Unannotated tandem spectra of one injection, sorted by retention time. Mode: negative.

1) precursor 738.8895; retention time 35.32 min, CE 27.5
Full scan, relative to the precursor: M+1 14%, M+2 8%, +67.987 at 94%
#peak_mz	RelativeIntensity
417.3901	27.8
402.8242	30.4
210.9579	28.4
112.9872	38.1
91.9738	100.0
61.9630	24.0

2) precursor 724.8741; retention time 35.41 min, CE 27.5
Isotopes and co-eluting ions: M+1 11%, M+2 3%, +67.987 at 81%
#peak_mz	RelativeIntensity
248.9624	34.8
202.8386	22.5
112.9872	49.3
91.9753	100.0

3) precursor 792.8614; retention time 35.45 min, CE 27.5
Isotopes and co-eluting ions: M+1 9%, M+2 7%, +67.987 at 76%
#peak_mz	RelativeIntensity
720.3743	46.8
503.2275	46.7
312.7466	37.9
248.9610	77.4
134.0353	39.8
112.9872	78.2
91.9790	76.5
91.9731	100.0

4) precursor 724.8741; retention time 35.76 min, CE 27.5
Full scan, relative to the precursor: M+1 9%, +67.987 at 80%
#peak_mz	RelativeIntensity
501.2505	28.8
437.0952	28.2
272.8385	28.3
180.9743	32.6
152.1765	30.3
140.0486	28.4
112.9872	27.1
91.9758	100.0
61.9577	20.7
52.9516	20.1

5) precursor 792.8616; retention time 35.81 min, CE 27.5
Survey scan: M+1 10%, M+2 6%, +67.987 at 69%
#peak_mz	RelativeIntensity
649.8138	25.7
458.7180	30.0
248.9621	44.5
231.8790	23.2
180.9741	26.8
112.9874	38.5
91.9745	100.0

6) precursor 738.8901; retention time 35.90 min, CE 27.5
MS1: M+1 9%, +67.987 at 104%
#peak_mz	RelativeIntensity
648.1192	59.5
591.6310	68.4
122.1461	57.6
116.0196	50.1
91.9783	96.7
91.9723	100.0

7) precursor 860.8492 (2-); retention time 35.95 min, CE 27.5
#peak_mz	RelativeIntensity
918.1670	41.3
645.6634	33.3
384.9341	54.8
316.9471	100.0
298.3151	25.7
261.1693	25.2
248.9608	95.3
187.8051	23.3
182.5664	18.8
180.9736	34.3
168.1799	22.4

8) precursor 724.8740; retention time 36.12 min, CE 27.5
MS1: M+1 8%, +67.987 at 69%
#peak_mz	RelativeIntensity
387.3976	39.3
323.0063	41.4
248.9600	44.0
112.9872	48.1
91.9791	75.3
91.9732	100.0

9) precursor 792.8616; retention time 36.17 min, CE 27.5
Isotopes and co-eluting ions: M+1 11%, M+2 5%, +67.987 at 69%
#peak_mz	RelativeIntensity
248.9613	56.0
180.9750	25.8
112.9872	58.3
91.9742	100.0
85.0857	22.2
75.0397	21.9
70.9018	24.6
70.0114	23.2
60.0383	21.4

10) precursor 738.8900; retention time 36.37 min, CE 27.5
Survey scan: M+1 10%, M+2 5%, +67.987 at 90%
#peak_mz	RelativeIntensity
518.0075	28.5
189.1376	28.4
164.0393	23.5
117.9350	27.4
91.9767	100.0

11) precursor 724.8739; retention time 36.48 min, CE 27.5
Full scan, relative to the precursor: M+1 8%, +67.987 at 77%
#peak_mz	RelativeIntensity
248.9608	34.4
235.0313	25.4
118.9385	23.8
112.9870	36.7
105.8632	23.0
91.9754	100.0
77.8782	21.9

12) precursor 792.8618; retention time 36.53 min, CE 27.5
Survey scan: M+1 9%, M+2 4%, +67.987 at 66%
#peak_mz	RelativeIntensity
541.0502	38.5
350.9347	44.8
341.8048	34.7
271.9388	36.6
248.9603	52.8
248.7514	40.3
204.7812	40.7
148.8800	35.4
146.0224	36.5
123.1082	33.7
112.9871	69.4
99.9731	31.5
91.9783	60.3
91.9724	100.0

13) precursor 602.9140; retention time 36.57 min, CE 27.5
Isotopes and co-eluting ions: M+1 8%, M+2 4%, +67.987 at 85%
#peak_mz	RelativeIntensity
224.2497	50.2
221.8872	50.2
131.8873	55.8
112.9872	97.8
91.9781	98.4
91.9723	100.0

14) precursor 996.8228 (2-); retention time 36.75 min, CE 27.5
#peak_mz	RelativeIntensity
1951.5378	9.4
1920.1318	7.8
1371.5004	7.3
1184.5283	8.0
588.8967	9.0
520.9121	14.7
456.5113	7.1
452.9227	31.2
384.9356	51.2
340.7846	6.7
336.3505	5.5
316.9476	100.0
248.9608	97.0
232.4836	4.4
218.2506	4.7
180.9740	19.8
160.2386	4.2
155.9450	4.3

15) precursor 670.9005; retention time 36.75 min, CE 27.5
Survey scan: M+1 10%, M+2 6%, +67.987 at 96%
#peak_mz	RelativeIntensity
441.3968	26.5
317.2249	28.2
264.0067	29.6
248.9619	29.5
215.0159	22.6
180.9751	25.9
118.1400	23.3
112.9870	65.9
91.9791	33.4
91.9729	100.0

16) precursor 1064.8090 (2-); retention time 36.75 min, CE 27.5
#peak_mz	RelativeIntensity
1046.8478	10.0
683.0662	9.8
656.8896	12.5
588.8968	16.8
520.9112	15.4
452.9249	40.1
384.9353	61.5
316.9478	100.0
283.2077	7.9
248.9607	89.7
212.2182	6.4
180.9747	10.2

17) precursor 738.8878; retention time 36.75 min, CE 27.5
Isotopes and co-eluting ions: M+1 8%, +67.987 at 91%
#peak_mz	RelativeIntensity
302.9315	25.8
235.7409	24.8
215.8800	20.7
195.0808	22.9
112.9874	48.7
108.9056	24.8
96.0240	20.1
91.9755	100.0

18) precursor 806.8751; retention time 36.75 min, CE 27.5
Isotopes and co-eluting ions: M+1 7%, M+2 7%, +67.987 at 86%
#peak_mz	RelativeIntensity
566.9520	20.7
264.3211	19.0
262.9758	21.3
248.9604	47.7
220.9030	19.2
185.0600	18.1
161.9231	21.4
112.9872	37.6
91.9747	100.0

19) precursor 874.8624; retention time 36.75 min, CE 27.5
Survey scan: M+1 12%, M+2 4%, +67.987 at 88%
#peak_mz	RelativeIntensity
817.3792	37.1
330.9648	39.7
316.9457	40.1
269.7032	36.3
262.9759	41.7
248.9606	100.0
220.2381	34.4
180.9738	40.5
123.9415	33.3
112.9873	87.9
106.0454	31.9
106.0144	30.5
91.9751	59.6

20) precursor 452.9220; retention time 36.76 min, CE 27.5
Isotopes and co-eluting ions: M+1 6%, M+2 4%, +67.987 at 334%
#peak_mz	RelativeIntensity
368.3648	11.0
219.9118	9.9
180.9742	12.9
179.8296	9.4
153.1514	11.8
112.9871	100.0
91.9756	24.6
84.9272	10.5

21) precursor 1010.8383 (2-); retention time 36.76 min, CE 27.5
#peak_mz	RelativeIntensity
1923.8593	19.1
1128.7811	13.3
520.9097	13.6
452.9231	32.8
398.9490	25.9
384.9355	46.6
330.9634	33.6
316.9473	100.0
300.2805	11.0
290.5995	10.7
285.2960	12.0
262.9752	19.4
254.2328	11.3
248.9607	85.2
180.9740	25.6
145.2784	7.9

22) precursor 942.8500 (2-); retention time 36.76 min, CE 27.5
#peak_mz	RelativeIntensity
1387.4661	20.2
1019.9434	16.9
1009.0748	20.2
771.1870	16.6
428.5952	14.1
398.9448	16.2
384.9362	22.3
330.9639	24.3
316.9482	97.6
262.9769	27.3
248.9602	100.0
210.1569	10.6
180.9738	23.0
145.4903	8.7
133.5881	7.5

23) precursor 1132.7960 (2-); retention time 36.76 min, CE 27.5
#peak_mz	RelativeIntensity
588.8964	33.8
535.4949	15.9
520.9089	25.3
452.9220	62.6
387.1469	17.3
384.9350	69.8
316.9474	100.0
316.5574	13.9
313.8149	13.5
282.6142	12.8
271.2806	15.8
248.9604	91.5
244.8683	11.4
204.2447	11.4
200.7000	11.2
195.9823	12.1
180.9734	20.1

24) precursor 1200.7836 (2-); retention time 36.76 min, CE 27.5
#peak_mz	RelativeIntensity
1728.9208	19.7
1468.6421	20.8
656.8897	19.6
588.8937	35.7
520.9097	51.6
452.9235	57.7
413.4021	13.5
393.1243	13.0
384.9351	68.1
316.9479	100.0
297.0434	12.6
284.3150	11.4
261.3583	12.6
248.9618	64.2

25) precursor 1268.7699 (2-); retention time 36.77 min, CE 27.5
#peak_mz	RelativeIntensity
1657.9518	37.1
1635.0813	35.7
1493.4506	32.3
1357.8785	31.7
615.8550	34.3
588.8992	44.9
527.2103	26.9
520.9103	48.9
452.9221	75.0
403.2503	30.0
384.9361	82.8
316.9476	100.0
267.3362	22.6
248.9605	80.1

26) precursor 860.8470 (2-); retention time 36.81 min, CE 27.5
#peak_mz	RelativeIntensity
648.7006	21.6
487.3586	19.9
384.9359	22.0
316.9476	57.8
248.9608	100.0
222.1781	15.4
176.0685	13.7

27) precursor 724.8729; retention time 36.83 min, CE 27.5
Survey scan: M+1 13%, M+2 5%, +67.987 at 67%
#peak_mz	RelativeIntensity
487.7599	55.7
367.9561	48.7
317.0821	48.1
275.1518	48.6
248.9601	52.9
223.1170	52.1
112.9867	100.0
103.0808	47.5
91.9738	64.1
91.9380	43.8

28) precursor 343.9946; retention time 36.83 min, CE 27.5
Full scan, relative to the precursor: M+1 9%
#peak_mz	RelativeIntensity
343.9949	61.6
300.0056	100.0
266.7034	32.2
256.0152	34.2
138.8378	32.2
101.9424	24.2
101.0235	23.7
91.9772	31.2
64.0579	24.4
51.0418	19.7

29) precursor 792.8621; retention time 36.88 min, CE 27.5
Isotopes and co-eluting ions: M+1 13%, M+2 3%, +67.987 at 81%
#peak_mz	RelativeIntensity
657.5787	42.8
450.9051	45.4
394.3593	48.2
190.9983	44.2
108.8756	34.3
91.9780	100.0

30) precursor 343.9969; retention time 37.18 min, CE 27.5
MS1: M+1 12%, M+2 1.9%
#peak_mz	RelativeIntensity
343.9961	79.1
300.0050	100.0
256.0151	39.2
255.7502	17.5
227.9855	27.3
175.0001	20.0
163.8188	17.5
158.9640	22.2
119.8809	14.6
103.9211	26.0
91.9756	29.5
78.0194	15.3
62.9256	16.9

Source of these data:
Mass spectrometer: Thermo Q Exactive Orbitrap
Study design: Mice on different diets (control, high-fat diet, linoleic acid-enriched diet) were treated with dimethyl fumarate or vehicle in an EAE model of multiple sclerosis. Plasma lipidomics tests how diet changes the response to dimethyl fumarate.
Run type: pooled QC
Sample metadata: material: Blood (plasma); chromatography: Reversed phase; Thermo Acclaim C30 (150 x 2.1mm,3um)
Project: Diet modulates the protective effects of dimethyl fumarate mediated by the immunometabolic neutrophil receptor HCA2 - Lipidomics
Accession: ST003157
